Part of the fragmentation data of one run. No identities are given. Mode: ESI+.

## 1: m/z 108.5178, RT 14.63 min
Ion m/z,norm. int.
98.013,89.4
99.209,29.6
108.518,100.0

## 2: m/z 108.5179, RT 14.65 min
Ion m/z,norm. int.
82.064,8.9
87.004,7.5
97.008,19.9
97.954,16.8
98.015,100.0
106.002,13.7

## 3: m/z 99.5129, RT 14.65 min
Ion m/z,norm. int.
88.004,50.1
88.999,4.6
92.951,3.5
96.885,2.1
97.010,100.0
97.113,2.5
98.007,15.2

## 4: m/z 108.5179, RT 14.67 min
Ion m/z,norm. int.
77.999,8.1
83.997,4.9
86.005,6.7
87.005,45.8
87.105,3.6
87.981,4.7
88.006,5.5
95.007,9.7
96.011,50.4
97.010,19.2
98.014,100.0
98.099,9.5
98.952,4.3
99.949,4.9
100.020,5.7
104.017,6.7
105.012,18.6
106.015,6.1

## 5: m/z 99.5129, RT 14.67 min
Ion m/z,norm. int.
78.998,3.8
79.019,2.7
87.004,9.0
88.004,28.5
88.053,1.6
89.005,5.3
96.010,7.2
96.985,3.8
97.010,100.0
98.007,14.1

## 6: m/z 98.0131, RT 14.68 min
Ion m/z,norm. int.
79.002,39.1
87.004,56.3
88.004,100.0
88.093,15.8
88.121,20.5
96.010,76.8
98.013,66.0

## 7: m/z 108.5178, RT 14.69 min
Ion m/z,norm. int.
77.998,7.8
86.009,6.5
87.004,95.4
87.971,7.5
88.059,6.2
90.038,10.3
90.947,7.0
95.012,11.9
96.009,100.0
97.008,32.3
97.974,8.3
98.014,89.2
98.120,6.2
99.014,11.4
100.028,8.3
105.014,34.9
106.013,22.2
106.895,6.5

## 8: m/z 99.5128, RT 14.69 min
Ion m/z,norm. int.
79.000,5.0
79.018,2.4
87.005,12.2
87.979,3.1
88.004,18.5
89.008,5.3
96.009,14.0
96.979,2.2
97.011,100.0
98.010,16.9

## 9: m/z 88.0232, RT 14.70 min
Ion m/z,norm. int.
74.939,100.0
86.507,100.0

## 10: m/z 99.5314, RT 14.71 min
Ion m/z,norm. int.
74.937,3.5
78.999,3.4
79.020,8.9
83.997,3.5
87.005,49.0
88.005,24.1
88.023,16.6
89.001,7.7
92.930,2.6
96.009,23.9
97.010,100.0
97.028,14.7
98.007,15.5

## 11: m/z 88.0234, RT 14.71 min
Ion m/z,norm. int.
74.937,47.5
85.009,100.0

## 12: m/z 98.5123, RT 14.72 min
Ion m/z,norm. int.
78.000,12.1
86.004,2.2
87.004,100.0
88.006,4.6
88.024,2.5
89.004,3.4
89.986,2.4
90.946,5.2
92.985,1.8
95.007,4.1
96.009,68.7
96.111,2.7
96.921,2.9
97.008,24.7

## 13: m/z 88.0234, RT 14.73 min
Ion m/z,norm. int.
75.002,100.0
77.998,74.2
81.939,58.1
86.007,67.8

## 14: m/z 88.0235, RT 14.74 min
Ion m/z,norm. int.
77.001,53.3
86.007,100.0
88.025,68.9

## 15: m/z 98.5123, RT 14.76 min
Ion m/z,norm. int.
78.001,5.9
82.990,1.1
86.008,4.6
87.004,74.3
87.060,1.4
88.007,3.0
88.024,3.1
89.010,1.5
89.932,1.4
90.948,4.3
94.923,1.1
95.010,5.3
96.010,100.0
97.008,2.9

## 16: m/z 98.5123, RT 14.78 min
Ion m/z,norm. int.
74.941,1.5
78.000,2.9
87.004,100.0
88.003,2.8
90.948,8.0
95.012,6.2
96.010,81.3
97.011,9.5

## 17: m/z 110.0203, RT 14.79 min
Ion m/z,norm. int.
77.999,8.4
86.007,5.4
87.004,100.0
87.040,1.6
88.005,3.0
90.947,2.6
95.010,4.6
96.009,87.9
97.010,4.4
98.014,6.6
99.013,28.1
99.949,3.3
100.012,1.6
104.040,1.2
105.014,6.1
106.015,1.8
108.019,5.0
110.020,16.9

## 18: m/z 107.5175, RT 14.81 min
Ion m/z,norm. int.
86.007,100.0
86.902,34.5
87.002,24.8
95.014,65.5
97.007,19.5
99.011,28.3
103.007,28.3
104.013,32.7
105.937,11.5

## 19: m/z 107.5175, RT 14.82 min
Ion m/z,norm. int.
81.997,15.8
86.006,100.0
87.004,19.9
88.105,19.9
89.941,11.1
93.019,17.0
95.016,28.7
96.011,15.8
97.007,30.4
98.014,14.6
99.001,10.5
104.017,42.7

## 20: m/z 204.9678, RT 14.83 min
Ion m/z,norm. int.
128.953,26.2
134.021,21.3
135.971,19.5
152.033,20.7
155.977,18.9
160.014,21.9
169.024,50.0
170.044,25.0
172.027,68.9
181.952,27.4
182.043,39.0
183.034,57.9
185.060,48.8
186.960,35.4
187.066,25.0
192.038,100.0
193.062,22.6
204.965,19.5

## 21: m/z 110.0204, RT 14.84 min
Ion m/z,norm. int.
77.999,6.9
82.999,1.5
86.008,4.5
87.005,100.0
88.006,1.7
90.951,2.0
95.011,4.7
96.009,89.3
97.010,6.2
97.029,1.7
98.015,6.1
99.013,29.4
99.949,4.6
105.014,15.0
106.014,2.8
107.017,1.8
108.019,4.6
110.021,12.5

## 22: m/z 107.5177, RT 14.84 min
Ion m/z,norm. int.
78.998,30.1
86.006,100.0
90.931,13.0
95.012,59.6
97.008,15.8
97.116,24.7
97.952,13.0

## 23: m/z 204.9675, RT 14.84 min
Ion m/z,norm. int.
118.945,15.8
139.990,24.2
146.961,23.7
151.014,14.7
160.017,28.4
160.054,15.3
162.992,15.8
169.025,33.2
170.041,15.3
172.024,43.7
181.013,24.7
182.972,14.2
183.006,15.8
183.036,14.2
186.955,54.7
192.041,100.0
193.049,27.4
194.949,15.8

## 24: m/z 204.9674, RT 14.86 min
Ion m/z,norm. int.
84.964,14.3
108.957,16.2
114.972,58.6
128.064,12.8
147.046,12.0
153.069,11.7
154.025,12.4
160.018,13.2
161.038,21.4
163.941,19.9
169.023,12.8
175.043,16.9
177.974,14.3
182.111,12.4
184.053,12.0
185.058,16.9
186.954,13.2
192.038,100.0

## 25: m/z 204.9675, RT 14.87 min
Ion m/z,norm. int.
84.951,8.6
114.972,13.1
117.940,9.2
141.930,9.8
146.000,11.0
146.958,11.9
159.970,11.6
160.018,32.4
162.970,10.1
163.922,10.4
179.054,9.5
181.030,19.6
182.835,10.7
183.994,10.4
185.062,18.7
186.955,23.9
192.038,100.0
193.055,15.6

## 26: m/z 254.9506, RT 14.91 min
Ion m/z,norm. int.
125.988,12.2
157.900,14.0
167.903,12.2
168.932,14.8
169.933,24.5
173.063,14.0
185.924,14.4
196.908,19.2
201.927,28.0
212.959,17.9
213.922,100.0
230.911,13.1
231.933,19.2
232.997,11.8
234.959,17.0
236.937,19.7
243.075,17.0
249.913,17.5

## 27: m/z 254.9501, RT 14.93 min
Ion m/z,norm. int.
84.962,14.1
97.995,15.1
111.981,13.6
119.924,15.1
145.968,14.6
167.905,12.6
169.905,12.6
169.937,20.9
184.966,12.6
185.921,12.6
201.928,16.0
209.075,24.3
213.923,63.1
231.934,100.0
241.921,19.9
251.011,17.5
252.964,36.4
254.949,67.5

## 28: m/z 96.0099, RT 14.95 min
Ion m/z,norm. int.
77.999,7.4
84.013,4.7
86.007,4.6
87.005,100.0
90.947,4.9
96.010,32.2

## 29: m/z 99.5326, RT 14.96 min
Ion m/z,norm. int.
76.889,2.7
79.019,1.7
86.008,11.2
86.916,2.5
87.004,100.0
88.007,2.0
88.022,5.6
90.946,8.0
91.951,5.1
95.013,3.4
95.989,1.9
96.010,45.8
97.010,5.9
97.955,1.6
98.017,1.7

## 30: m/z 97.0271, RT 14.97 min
Ion m/z,norm. int.
86.006,11.6
87.005,100.0
87.051,2.3
88.007,7.9
88.955,4.9
90.948,25.1
95.012,11.7

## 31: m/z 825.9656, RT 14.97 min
Ion m/z,norm. int.
155.000,9.2
175.041,9.5
263.902,14.6
272.943,12.1
304.933,8.6
337.905,13.0
419.922,7.9
577.976,12.1
581.959,9.5
637.218,10.8
673.955,12.7
693.944,22.2
697.236,9.5
712.990,8.3
763.295,8.9
772.556,9.8
782.958,10.8
825.972,100.0

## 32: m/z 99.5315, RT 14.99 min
Ion m/z,norm. int.
77.999,7.3
86.007,15.0
87.004,100.0
87.113,1.5
88.025,4.6
89.001,1.6
90.949,4.6
91.866,1.4
95.013,5.3
96.010,61.4
97.008,5.0
97.029,1.4
97.968,3.1
98.007,2.5

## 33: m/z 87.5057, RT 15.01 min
Ion m/z,norm. int.
77.999,100.0
87.505,35.0

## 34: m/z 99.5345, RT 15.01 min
Ion m/z,norm. int.
77.999,4.9
86.008,9.0
87.004,100.0
88.005,2.2
88.025,5.7
89.004,2.1
90.012,2.1
90.949,13.5
93.955,1.5
95.010,1.7
96.009,77.0
97.013,9.2
97.029,3.9
97.968,2.9
98.008,2.5

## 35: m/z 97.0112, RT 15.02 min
Ion m/z,norm. int.
78.001,3.3
85.007,13.6
86.008,18.1
87.005,100.0
90.949,32.6
92.944,8.4
95.014,8.4
97.011,20.1

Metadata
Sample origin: Citrus sinensis
Mass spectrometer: maXis 4G
Preparation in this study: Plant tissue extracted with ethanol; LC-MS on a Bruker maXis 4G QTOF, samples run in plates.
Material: Roots
Strain: Hamlin
Genotype: rootstock: Swingle
Hlb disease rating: 3.5
Data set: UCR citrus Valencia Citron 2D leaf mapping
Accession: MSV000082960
